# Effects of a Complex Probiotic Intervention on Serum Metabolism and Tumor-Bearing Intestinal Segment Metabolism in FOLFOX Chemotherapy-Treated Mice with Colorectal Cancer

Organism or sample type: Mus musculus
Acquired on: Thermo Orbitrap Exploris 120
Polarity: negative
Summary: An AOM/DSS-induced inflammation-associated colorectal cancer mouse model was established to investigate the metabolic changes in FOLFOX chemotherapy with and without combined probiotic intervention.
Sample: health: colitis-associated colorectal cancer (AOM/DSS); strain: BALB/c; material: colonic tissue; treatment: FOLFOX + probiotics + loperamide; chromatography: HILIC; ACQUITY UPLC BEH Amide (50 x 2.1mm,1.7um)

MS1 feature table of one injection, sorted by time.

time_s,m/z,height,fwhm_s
142,192.052,1.7e5,5
142,260.103,1.6e5,3
142,597.303,5.0e5,3
143,188.082,5.8e5,5
143,251.014,3.2e5,4
143,253.092,1.7e5,5
144,595.287,1.0e6,3
144,229.032,2.9e5,5
144,183.015,1.7e6,7
144,546.280,5.5e5,3
144,609.276,4.0e5,3
144,562.253,3.3e5,3
144,625.249,3.1e5,3
144,267.993,1.7e5,7
144,647.231,1.5e5,3
145,219.977,5.3e5,14
145,203.999,3.9e5,14
145,283.028,3.4e5,11
145,286.002,1.6e5,12
145,301.979,1.4e5,12
145,381.006,1.4e5,6
146,299.005,2.7e5,11
146,99.006,2.2e5,17
146,236.991,1.8e5,13
146,795.452,1.6e5,3
146,359.013,1.4e5,5
146,496.267,4.5e5,3
147,681.321,5.4e5,3
147,684.296,4.8e5,3
147,201.087,4.2e5,4
147,697.295,2.8e5,3
147,379.146,2.7e5,3
147,300.039,2.5e5,8
147,217.065,1.5e5,3
147,264.083,1.5e5,3
148,351.131,1.6e6,3
148,262.048,1.5e6,3
148,367.105,1.4e6,3
148,306.082,1.3e6,4
148,249.048,1.3e6,4
148,597.302,1.3e6,3
148,322.060,1.1e6,4
148,411.140,1.0e6,3
148,204.063,5.1e5,3
148,265.022,4.7e5,3
148,201.124,4.6e5,3
148,385.160,4.4e5,4
148,309.057,4.0e5,4
148,509.119,3.5e5,3
148,449.108,3.3e5,3
148,404.061,2.9e5,3
148,493.142,2.8e5,3
148,240.098,2.7e5,6
148,433.134,2.7e5,3
148,281.113,2.6e5,3
148,388.085,2.5e5,3
148,316.150,2.5e5,6
148,165.068,2.4e5,5
148,328.077,2.2e5,4
148,338.086,2.1e5,3
148,356.097,1.9e5,3
148,344.050,1.7e5,5
148,260.059,1.7e5,4
148,222.029,1.7e5,3
148,303.094,1.6e5,6
148,407.035,1.4e5,3
148,427.170,1.4e5,4
148,469.143,5.5e5,3
148,427.117,5.0e5,3
148,383.034,4.9e5,3
148,447.162,4.1e5,3
148,349.099,3.0e5,7
148,146.045,2.2e5,5
148,446.089,1.9e5,3
148,312.032,1.5e5,3
149,345.079,1.4e6,4
149,364.086,8.4e5,3
149,367.060,6.2e5,3
149,628.169,5.8e5,3
149,380.060,5.3e5,3
149,565.174,2.6e5,3
149,352.087,1.7e5,4
149,245.037,1.7e5,3
149,318.060,1.7e5,3
149,340.042,1.5e5,3
150,436.086,5.7e5,3
150,116.035,3.7e5,5
150,199.037,2.5e5,3
150,172.061,2.4e5,5
150,150.015,2.0e5,10
150,85.029,1.8e5,18
150,103.040,1.6e6,5
150,217.119,1.1e6,8
150,266.041,9.5e5,7
150,256.235,8.9e5,53
150,195.044,7.8e5,3
150,267.025,7.2e5,6
150,206.045,6.9e5,7
150,317.147,6.7e5,3
150,333.121,6.6e5,3
